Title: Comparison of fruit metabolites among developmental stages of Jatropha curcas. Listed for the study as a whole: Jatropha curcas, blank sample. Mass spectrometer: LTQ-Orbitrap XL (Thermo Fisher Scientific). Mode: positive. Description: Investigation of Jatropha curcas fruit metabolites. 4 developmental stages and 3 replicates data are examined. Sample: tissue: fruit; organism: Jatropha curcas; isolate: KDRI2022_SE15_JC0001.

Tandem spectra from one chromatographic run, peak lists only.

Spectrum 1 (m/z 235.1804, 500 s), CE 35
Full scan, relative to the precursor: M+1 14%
[86.073,87] [87.119,33] [151.122,12] [166.088,100] [195.033,1] [218.022,2] [221.198,3]

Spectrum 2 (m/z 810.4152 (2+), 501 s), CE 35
[665.939,17] [666.781,7] [680.090,76] [681.106,12] [722.691,21] [723.724,5] [728.136,4] [736.448,100] [737.260,79] [788.138,24] [789.139,4] [793.356,11] [801.554,8] [802.225,16] [994.347,6] [1065.511,13] [1066.522,4] [1164.518,28] [1165.521,15] [1166.582,5] [1221.537,13] [1222.591,9]

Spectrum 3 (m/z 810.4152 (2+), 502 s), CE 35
[665.854,6] [666.479,8] [679.865,27] [680.550,26] [681.471,3] [722.405,8] [723.217,6] [736.620,100] [737.628,21] [787.852,10] [788.586,10] [794.092,5] [801.776,24] [802.391,7] [994.364,4] [1065.475,7] [1066.454,4] [1164.404,18] [1165.552,11] [1166.581,3] [1221.514,7] [1222.539,4]

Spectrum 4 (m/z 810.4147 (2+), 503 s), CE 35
[665.847,8] [666.485,9] [680.094,48] [681.110,9] [722.655,12] [723.479,4] [727.681,3] [736.612,100] [737.559,16] [788.080,13] [788.997,4] [793.216,6] [794.069,4] [801.743,13] [994.290,3] [1065.469,8] [1066.475,4] [1164.494,18] [1165.463,10] [1166.430,4] [1221.550,6] [1222.511,4]

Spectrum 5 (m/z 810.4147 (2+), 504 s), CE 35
[308.182,3] [666.054,11] [680.088,48] [681.098,8] [722.349,7] [723.003,5] [736.591,100] [737.567,22] [787.789,11] [788.610,10] [793.159,5] [794.029,4] [801.758,25] [802.565,6] [994.384,4] [1065.405,8] [1066.418,4] [1164.518,18] [1165.589,10] [1166.510,4] [1221.425,7] [1222.545,6]

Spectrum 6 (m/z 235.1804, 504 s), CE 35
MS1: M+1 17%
[86.044,88] [87.079,32] [151.096,13] [166.075,100] [218.038,2] [221.214,3]

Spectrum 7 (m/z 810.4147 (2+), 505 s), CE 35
[665.819,11] [666.572,11] [680.043,69] [681.065,17] [722.656,20] [723.713,6] [727.668,5] [736.398,100] [737.172,94] [788.078,23] [789.197,6] [793.128,7] [793.886,6] [802.105,23] [994.378,6] [1065.418,12] [1066.465,7] [1164.524,29] [1165.496,15] [1166.453,6] [1221.543,13] [1222.551,7]

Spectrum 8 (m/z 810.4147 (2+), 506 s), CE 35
[665.838,8] [666.602,9] [679.807,26] [680.525,26] [681.486,4] [722.390,7] [723.103,9] [727.975,4] [736.616,100] [737.729,20] [787.970,10] [788.642,7] [793.610,7] [801.441,7] [802.107,23] [1065.468,6] [1066.454,5] [1164.505,21] [1165.510,10] [1166.540,4] [1221.549,7] [1222.530,5]

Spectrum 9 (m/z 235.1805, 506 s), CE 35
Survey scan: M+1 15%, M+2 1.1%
[86.071,94] [87.093,30] [151.037,12] [166.077,100] [195.061,1] [218.052,2] [221.204,4]

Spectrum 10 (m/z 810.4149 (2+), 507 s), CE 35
[308.269,3] [665.884,9] [666.614,8] [680.102,54] [681.051,8] [722.646,16] [727.637,3] [736.624,100] [737.595,15] [787.898,10] [788.635,9] [793.717,5] [801.449,6] [802.093,9] [994.424,4] [1065.439,7] [1066.534,4] [1164.519,20] [1165.520,11] [1166.553,5] [1221.615,8] [1222.588,4]

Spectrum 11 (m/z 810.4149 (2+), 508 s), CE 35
[665.822,6] [666.533,7] [679.776,29] [680.376,18] [681.012,10] [722.593,13] [736.583,100] [737.507,23] [788.039,16] [789.071,5] [793.140,5] [793.980,4] [801.333,3] [802.010,27] [994.398,4] [1065.453,7] [1066.424,4] [1164.437,17] [1165.570,12] [1166.616,4] [1221.413,6] [1222.430,6]

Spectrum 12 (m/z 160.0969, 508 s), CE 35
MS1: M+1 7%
[96.086,41] [114.053,81] [119.059,2] [132.082,1] [142.053,100] [143.020,1]

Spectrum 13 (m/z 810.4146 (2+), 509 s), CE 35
[665.839,5] [666.466,8] [679.771,23] [680.517,29] [681.461,3] [722.618,13] [723.500,3] [727.714,3] [736.601,100] [737.596,18] [788.048,13] [789.107,3] [793.189,5] [801.779,14] [994.377,4] [1065.443,7] [1066.461,4] [1164.438,20] [1165.493,11] [1166.586,4] [1221.567,7] [1222.503,5]

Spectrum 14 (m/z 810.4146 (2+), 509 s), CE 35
[308.204,3] [666.305,14] [679.832,24] [680.521,35] [681.588,3] [722.654,12] [723.551,3] [727.746,2] [736.615,100] [737.571,22] [788.186,16] [793.786,6] [801.774,24] [802.542,6] [994.369,4] [1065.438,9] [1066.498,4] [1164.465,18] [1165.484,11] [1166.482,4] [1221.604,7] [1222.630,5]

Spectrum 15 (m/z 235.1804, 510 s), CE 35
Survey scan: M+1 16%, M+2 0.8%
[86.082,77] [87.095,35] [151.054,10] [166.091,100] [194.989,2] [218.114,3] [221.148,3]

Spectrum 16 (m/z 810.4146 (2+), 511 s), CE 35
[308.189,4] [666.111,16] [680.079,73] [681.081,15] [722.650,16] [727.658,6] [736.405,100] [737.120,65] [738.028,5] [787.785,11] [788.491,9] [789.096,6] [793.512,6] [801.749,18] [994.383,6] [1065.382,9] [1066.463,6] [1164.456,25] [1165.453,13] [1166.582,7] [1221.530,13] [1222.590,7]

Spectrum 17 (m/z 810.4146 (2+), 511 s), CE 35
[666.052,21] [667.043,5] [679.841,43] [680.442,40] [681.369,6] [722.634,18] [736.368,100] [737.078,83] [737.986,9] [788.099,26] [789.023,7] [793.702,8] [801.731,38] [802.530,12] [994.375,7] [1065.443,12] [1066.510,7] [1164.487,29] [1165.492,16] [1166.452,8] [1221.520,9] [1222.566,7]

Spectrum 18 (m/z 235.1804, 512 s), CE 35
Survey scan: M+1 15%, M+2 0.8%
[86.040,79] [87.088,33] [151.068,13] [166.072,100] [195.151,1] [218.095,3] [221.121,4]

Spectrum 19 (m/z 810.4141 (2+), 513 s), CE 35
[666.115,18] [679.868,43] [680.542,35] [681.559,6] [722.419,11] [723.040,11] [727.659,5] [736.320,83] [737.084,100] [788.126,24] [789.089,5] [793.237,7] [794.098,6] [801.723,23] [994.395,6] [1065.492,13] [1066.466,4] [1164.481,27] [1165.479,16] [1166.512,5] [1221.461,12] [1222.562,8]

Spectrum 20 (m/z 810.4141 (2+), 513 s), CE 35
[666.071,10] [680.081,55] [680.984,7] [681.584,4] [722.554,12] [723.635,4] [736.604,100] [737.612,27] [787.801,7] [788.618,12] [793.063,5] [794.177,4] [801.834,28] [802.444,5] [994.388,4] [1065.380,9] [1066.461,5] [1164.515,14] [1165.561,12] [1166.568,5] [1221.511,7] [1222.572,5]

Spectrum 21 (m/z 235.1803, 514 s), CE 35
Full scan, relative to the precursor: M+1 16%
[86.069,100] [87.029,5] [151.008,2] [166.106,16] [179.140,1] [194.802,2] [217.042,2] [217.934,1] [219.180,2] [220.987,1]

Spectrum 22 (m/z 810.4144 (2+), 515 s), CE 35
[308.306,3] [665.779,6] [666.550,8] [679.818,31] [680.653,25] [722.695,13] [723.708,2] [736.600,100] [737.610,16] [787.841,10] [788.561,9] [793.529,6] [801.336,3] [801.991,12] [994.499,4] [1065.441,7] [1066.366,4] [1164.450,20] [1165.543,12] [1166.574,2] [1221.547,7] [1222.546,5]

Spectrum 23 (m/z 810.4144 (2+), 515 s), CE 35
[308.163,3] [665.816,9] [666.671,9] [680.017,49] [681.043,10] [722.549,13] [723.608,3] [736.015,3] [736.617,100] [737.591,20] [788.100,15] [789.122,4] [793.479,7] [801.951,32] [994.383,4] [1065.475,8] [1066.444,5] [1164.397,18] [1165.484,14] [1166.503,5] [1221.503,7] [1222.502,5]

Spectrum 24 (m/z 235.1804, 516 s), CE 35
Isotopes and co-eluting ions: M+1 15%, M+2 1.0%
[86.078,69] [87.099,35] [151.090,13] [166.077,100] [180.012,1] [194.908,2] [218.116,3] [221.116,4]

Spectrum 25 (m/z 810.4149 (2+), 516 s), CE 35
[666.060,17] [667.011,5] [680.073,85] [681.035,16] [722.663,20] [723.568,5] [727.727,5] [736.351,100] [737.126,93] [788.116,23] [789.193,6] [793.112,8] [793.914,5] [801.776,22] [994.395,5] [1065.382,12] [1066.517,9] [1164.485,29] [1165.492,18] [1166.452,6] [1221.545,14] [1222.537,7]

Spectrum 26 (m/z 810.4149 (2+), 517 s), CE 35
[665.851,6] [666.510,9] [679.873,28] [680.663,34] [722.686,10] [723.621,4] [727.827,4] [736.612,100] [737.643,21] [788.045,16] [789.086,5] [793.142,5] [794.075,5] [801.972,31] [994.431,4] [1065.454,9] [1066.564,4] [1164.453,19] [1165.476,12] [1166.521,4] [1221.424,9] [1222.509,4]

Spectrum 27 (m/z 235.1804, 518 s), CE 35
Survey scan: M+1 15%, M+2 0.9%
[86.103,68] [87.092,30] [151.150,12] [166.094,100] [218.033,3] [221.258,3]

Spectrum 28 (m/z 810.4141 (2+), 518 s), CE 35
[308.194,4] [665.794,11] [666.548,13] [680.081,73] [681.026,18] [722.603,18] [723.621,5] [736.413,100] [737.104,98] [787.780,17] [788.691,15] [793.370,6] [794.113,6] [801.775,20] [994.435,7] [1065.386,12] [1066.429,7] [1164.436,32] [1165.526,19] [1166.537,7] [1221.446,10] [1222.486,9]

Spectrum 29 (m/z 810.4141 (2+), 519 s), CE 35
[666.106,17] [680.061,68] [681.115,20] [722.497,13] [723.202,8] [736.482,100] [737.093,67] [738.106,7] [788.096,24] [789.100,6] [793.064,5] [794.051,5] [801.415,7] [802.023,38] [994.424,7] [1065.401,11] [1066.493,6] [1164.488,27] [1165.480,17] [1166.468,6] [1221.590,13] [1222.593,6]

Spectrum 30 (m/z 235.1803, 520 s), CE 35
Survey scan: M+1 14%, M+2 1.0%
[86.048,78] [87.096,31] [151.149,13] [166.095,100] [218.049,2] [221.234,3]

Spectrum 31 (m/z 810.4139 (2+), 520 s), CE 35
[308.314,5] [666.124,19] [667.013,6] [680.033,84] [681.051,17] [722.607,20] [723.564,6] [727.713,4] [736.414,100] [737.109,91] [788.072,25] [788.976,6] [793.093,9] [801.887,26] [994.319,6] [1065.458,12] [1066.545,7] [1164.472,32] [1165.499,24] [1166.601,7] [1221.589,12] [1222.548,7]

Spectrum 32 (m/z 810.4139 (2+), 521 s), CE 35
[665.820,9] [666.650,8] [679.790,28] [680.589,27] [722.579,10] [723.567,3] [727.898,4] [736.605,100] [737.380,16] [737.988,6] [788.156,15] [788.924,4] [793.555,7] [802.033,31] [994.357,4] [1065.437,9] [1066.458,4] [1164.484,20] [1165.510,10] [1166.513,3] [1221.487,6] [1222.562,5]

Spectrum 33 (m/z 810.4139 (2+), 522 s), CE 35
[456.269,3] [666.082,14] [680.074,47] [681.034,9] [722.586,12] [723.477,3] [727.708,4] [736.613,100] [737.637,16] [788.049,14] [788.913,5] [792.780,3] [793.570,5] [801.981,12] [994.385,5] [1065.448,7] [1066.459,4] [1164.501,17] [1165.432,11] [1166.492,4] [1221.467,6] [1222.526,5]

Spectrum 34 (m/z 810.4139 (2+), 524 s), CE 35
[666.151,15] [680.109,51] [681.014,13] [722.450,7] [723.102,10] [728.201,3] [736.156,10] [736.852,100] [788.276,16] [789.112,4] [793.176,4] [793.996,4] [801.833,28] [802.475,34] [994.362,4] [1065.359,6] [1066.408,6] [1164.514,16] [1165.528,15] [1166.510,6] [1221.644,7] [1222.573,8]

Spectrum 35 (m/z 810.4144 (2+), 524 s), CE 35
[308.222,4] [666.086,20] [667.028,5] [679.879,54] [680.622,48] [722.599,20] [727.625,6] [736.303,89] [737.093,100] [787.952,17] [788.669,14] [793.617,9] [801.354,5] [801.999,19] [994.392,7] [1065.545,13] [1066.559,6] [1164.496,31] [1165.573,18] [1166.562,6] [1221.548,12] [1222.525,9]

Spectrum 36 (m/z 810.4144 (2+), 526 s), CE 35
[666.157,13] [679.829,24] [680.578,45] [722.680,15] [723.453,4] [728.019,5] [736.116,5] [736.742,100] [737.515,20] [787.896,5] [788.591,12] [801.804,27] [802.471,36] [994.403,4] [995.438,4] [1065.379,7] [1066.436,7] [1164.500,19] [1165.528,18] [1166.482,5] [1221.520,8] [1222.561,8]

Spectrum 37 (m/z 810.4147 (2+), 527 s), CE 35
[665.786,6] [666.586,12] [680.227,61] [681.040,15] [722.790,15] [728.115,7] [736.783,100] [737.582,27] [788.318,14] [789.093,6] [793.753,9] [802.245,55] [802.957,8] [995.512,4] [1065.536,7] [1066.449,7] [1164.497,13] [1165.478,25] [1166.542,7] [1221.569,7] [1222.561,10] [1223.506,4]

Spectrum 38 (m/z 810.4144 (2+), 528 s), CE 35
[308.178,3] [666.112,12] [680.069,50] [681.030,10] [722.646,12] [723.615,3] [727.773,4] [736.573,100] [737.580,16] [787.812,8] [788.579,7] [793.069,5] [793.886,3] [801.852,13] [994.460,3] [1065.524,7] [1066.509,4] [1164.511,20] [1165.540,11] [1166.587,3] [1221.472,7] [1222.541,5]

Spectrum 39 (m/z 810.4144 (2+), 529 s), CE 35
[308.236,3] [666.169,16] [667.016,3] [680.107,58] [680.951,13] [722.692,16] [723.557,4] [736.656,100] [737.458,25] [787.860,6] [788.585,13] [793.151,4] [802.044,64] [803.038,6] [994.362,4] [1065.399,7] [1066.427,7] [1164.556,16] [1165.513,16] [1166.483,6] [1221.499,8] [1222.547,8]

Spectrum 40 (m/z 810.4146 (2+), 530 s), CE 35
[666.093,13] [667.081,3] [679.868,30] [680.579,27] [722.650,15] [723.655,3] [727.652,4] [736.619,100] [737.565,17] [788.064,15] [788.964,4] [792.790,3] [793.649,7] [801.766,15] [1065.382,8] [1066.462,5] [1164.430,17] [1165.464,13] [1166.487,4] [1221.434,8] [1222.587,5] [1223.473,3]

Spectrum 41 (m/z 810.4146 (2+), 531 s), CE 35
[456.332,3] [666.169,13] [666.965,4] [680.097,53] [681.013,13] [722.346,6] [722.985,9] [728.081,4] [736.690,100] [737.529,19] [788.333,16] [793.698,4] [801.810,32] [802.521,39] [994.387,4] [1065.427,7] [1066.493,5] [1164.581,18] [1165.613,18] [1166.734,3] [1221.483,8] [1222.518,7]

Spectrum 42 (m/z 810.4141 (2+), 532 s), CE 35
[308.182,3] [666.126,14] [679.894,30] [680.623,27] [722.636,12] [723.660,4] [727.884,5] [736.551,100] [737.544,22] [787.837,9] [788.438,6] [789.050,5] [793.227,6] [801.889,14] [994.438,4] [1065.446,9] [1066.492,4] [1164.513,19] [1165.592,10] [1166.553,3] [1221.468,7] [1222.548,6]

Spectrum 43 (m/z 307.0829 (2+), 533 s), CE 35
[130.057,76] [179.059,3] [231.089,3] [234.976,6] [242.589,21] [243.232,5] [246.698,1] [260.806,5] [269.664,28] [275.605,39] [289.071,3] [290.067,1] [298.523,69] [299.222,1] [355.076,100] [356.214,2] [381.021,6] [409.091,13] [466.232,3] [484.051,56] [485.253,1] [538.133,14]

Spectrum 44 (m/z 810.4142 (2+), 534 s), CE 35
[665.845,7] [666.599,6] [680.072,49] [681.027,12] [722.652,11] [723.575,3] [727.729,4] [736.583,100] [737.577,17] [788.064,14] [788.935,3] [793.278,7] [794.125,3] [801.757,12] [994.331,4] [1065.389,9] [1066.537,4] [1164.568,17] [1165.532,10] [1166.506,3] [1221.545,6] [1222.534,5]

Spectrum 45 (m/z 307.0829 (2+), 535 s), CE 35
[130.041,76] [179.140,2] [194.961,2] [210.960,1] [231.012,3] [233.172,1] [234.956,8] [242.721,24] [260.790,3] [269.634,31] [275.674,33] [289.049,4] [290.183,1] [298.613,69] [355.068,100] [356.042,2] [380.982,8] [409.106,12] [466.086,2] [484.064,47] [485.123,2] [538.092,13]

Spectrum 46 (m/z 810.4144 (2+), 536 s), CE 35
[666.105,15] [667.132,4] [680.030,54] [681.009,12] [722.711,14] [728.143,4] [735.979,5] [736.595,100] [737.520,21] [788.075,15] [788.935,5] [793.117,5] [794.025,4] [801.404,4] [802.005,15] [994.426,4] [1065.486,11] [1066.489,5] [1164.492,22] [1165.459,13] [1221.488,8] [1222.580,6]

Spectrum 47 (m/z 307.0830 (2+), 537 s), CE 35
[130.104,78] [177.120,1] [179.158,2] [231.144,2] [234.957,7] [242.711,24] [246.654,2] [257.157,1] [260.885,3] [269.681,31] [275.623,41] [278.720,2] [289.064,5] [290.019,2] [298.586,71] [355.090,100] [381.068,6] [409.165,13] [466.113,3] [484.030,54] [520.062,1] [538.066,15]

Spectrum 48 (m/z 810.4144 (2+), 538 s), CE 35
[666.031,20] [680.098,92] [681.145,15] [722.449,10] [723.053,12] [727.651,6] [736.404,100] [737.039,87] [737.955,6] [788.096,23] [789.000,7] [793.726,10] [801.455,7] [802.087,13] [994.359,7] [1065.439,13] [1066.462,7] [1164.464,31] [1165.528,20] [1166.512,7] [1221.470,11] [1222.568,9]

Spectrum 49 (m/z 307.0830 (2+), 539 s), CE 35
[130.148,76] [177.133,2] [179.097,3] [231.211,3] [235.038,8] [242.755,23] [261.301,2] [269.641,28] [270.335,1] [275.639,42] [288.429,2] [289.113,5] [290.177,2] [298.582,73] [355.047,100] [356.192,4] [381.120,5] [409.174,15] [466.165,3] [484.107,62] [485.230,3] [538.114,17]

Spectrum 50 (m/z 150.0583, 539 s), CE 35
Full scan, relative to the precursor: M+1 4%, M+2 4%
[56.078,1] [102.097,2] [104.034,40] [105.143,2] [110.063,1] [121.052,2] [131.058,1] [132.975,100] [134.002,4]

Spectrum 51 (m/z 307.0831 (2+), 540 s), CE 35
[130.017,95] [131.026,5] [235.020,13] [242.770,34] [244.146,16] [266.011,7] [269.689,36] [275.746,46] [276.627,5] [280.092,14] [289.076,6] [298.702,92] [299.738,5] [355.098,100] [356.168,12] [357.172,10] [380.967,5] [409.081,14] [484.089,54] [485.055,8] [486.098,5] [538.076,13]

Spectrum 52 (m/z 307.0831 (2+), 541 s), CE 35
[130.085,97] [234.989,15] [242.728,35] [244.070,16] [260.826,8] [265.937,9] [269.547,32] [270.323,13] [275.740,55] [280.058,13] [289.059,10] [298.725,86] [299.736,6] [355.061,100] [356.090,15] [357.080,12] [380.946,9] [409.112,14] [484.074,58] [485.114,11] [486.105,9] [538.189,12]

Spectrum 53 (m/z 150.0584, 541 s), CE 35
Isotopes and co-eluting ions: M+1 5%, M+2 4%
[79.011,1] [102.040,2] [104.013,41] [105.132,2] [110.111,2] [121.096,2] [130.980,2] [132.159,4] [133.063,100] [134.032,4]

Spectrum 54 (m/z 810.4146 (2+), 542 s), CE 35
[665.905,15] [666.510,11] [679.821,45] [680.504,51] [722.358,11] [723.113,14] [736.294,100] [736.915,79] [737.544,28] [787.893,18] [788.713,12] [793.157,11] [794.063,7] [801.775,23] [994.371,6] [1065.389,15] [1066.450,9] [1164.537,38] [1165.548,21] [1166.516,7] [1221.618,18] [1222.555,7]

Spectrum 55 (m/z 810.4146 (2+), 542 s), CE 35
[666.066,16] [667.053,4] [680.126,59] [680.993,14] [722.689,14] [723.513,4] [728.075,4] [736.648,100] [737.513,23] [788.170,15] [789.087,5] [793.604,4] [801.886,36] [802.495,30] [994.400,4] [1065.455,9] [1066.512,6] [1164.442,18] [1165.522,15] [1166.551,4] [1221.486,9] [1222.583,7]

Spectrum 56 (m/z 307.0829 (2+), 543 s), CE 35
[130.055,95] [235.042,10] [242.805,34] [244.082,11] [265.983,7] [269.633,31] [270.303,11] [275.685,45] [276.776,5] [280.035,10] [289.047,11] [298.559,67] [299.302,24] [355.061,100] [356.103,15] [357.099,7] [380.929,6] [409.084,13] [484.059,56] [485.124,10] [486.184,6] [538.136,15]

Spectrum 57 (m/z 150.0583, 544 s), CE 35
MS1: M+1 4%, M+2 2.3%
[56.066,2] [60.983,1] [79.003,2] [81.039,1] [93.024,2] [102.017,2] [104.022,47] [105.047,3] [106.996,4] [110.048,3] [121.057,5] [123.060,1] [131.007,4] [133.007,100] [133.994,4]

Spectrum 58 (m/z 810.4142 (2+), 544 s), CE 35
[308.192,4] [666.258,18] [679.936,34] [680.631,47] [722.778,15] [723.511,4] [736.155,13] [736.757,100] [737.483,32] [787.844,5] [788.533,16] [793.595,9] [801.830,30] [802.495,45] [994.441,5] [1065.453,6] [1066.434,8] [1164.488,16] [1165.529,21] [1166.460,6] [1221.505,8] [1222.584,11]

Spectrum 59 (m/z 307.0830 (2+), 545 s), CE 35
[130.012,92] [131.087,5] [235.076,6] [242.836,44] [244.018,12] [266.081,6] [269.670,32] [275.720,49] [276.712,6] [280.039,10] [289.050,7] [298.706,90] [299.711,8] [355.072,100] [356.136,13] [357.206,8] [380.980,7] [409.112,13] [484.079,55] [485.098,12] [486.140,5] [538.157,13]

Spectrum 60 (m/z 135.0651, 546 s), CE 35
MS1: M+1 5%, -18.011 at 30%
[71.054,55] [79.062,3] [88.084,8] [89.079,19] [93.073,5] [105.992,4] [107.014,100] [115.059,1] [117.020,91] [118.008,1]

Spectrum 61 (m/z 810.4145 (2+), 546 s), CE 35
[666.209,18] [667.067,6] [679.589,4] [680.206,67] [680.989,18] [722.793,19] [728.096,6] [736.507,41] [737.138,100] [788.421,20] [793.303,6] [794.047,5] [801.840,18] [802.603,58] [995.515,5] [1065.432,8] [1066.458,8] [1164.455,14] [1165.509,27] [1166.496,8] [1221.583,5] [1222.646,12]

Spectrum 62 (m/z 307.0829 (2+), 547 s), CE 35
[130.066,99] [131.130,7] [235.061,10] [242.774,34] [244.002,11] [265.978,6] [269.789,30] [275.727,42] [276.650,6] [280.153,9] [298.671,86] [299.765,7] [355.087,100] [356.108,14] [357.178,8] [381.059,9] [409.075,15] [484.117,56] [485.118,6] [486.188,5] [538.179,15] [539.132,4]

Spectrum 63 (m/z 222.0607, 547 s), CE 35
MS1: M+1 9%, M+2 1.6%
[113.089,9] [137.181,1] [143.147,1] [152.100,6] [163.139,1] [165.151,1] [169.069,11] [175.009,2] [177.075,1] [178.972,9] [180.011,2] [181.070,1] [186.803,100] [187.926,4] [192.830,2] [203.208,5] [204.147,9] [204.957,15] [207.069,3]
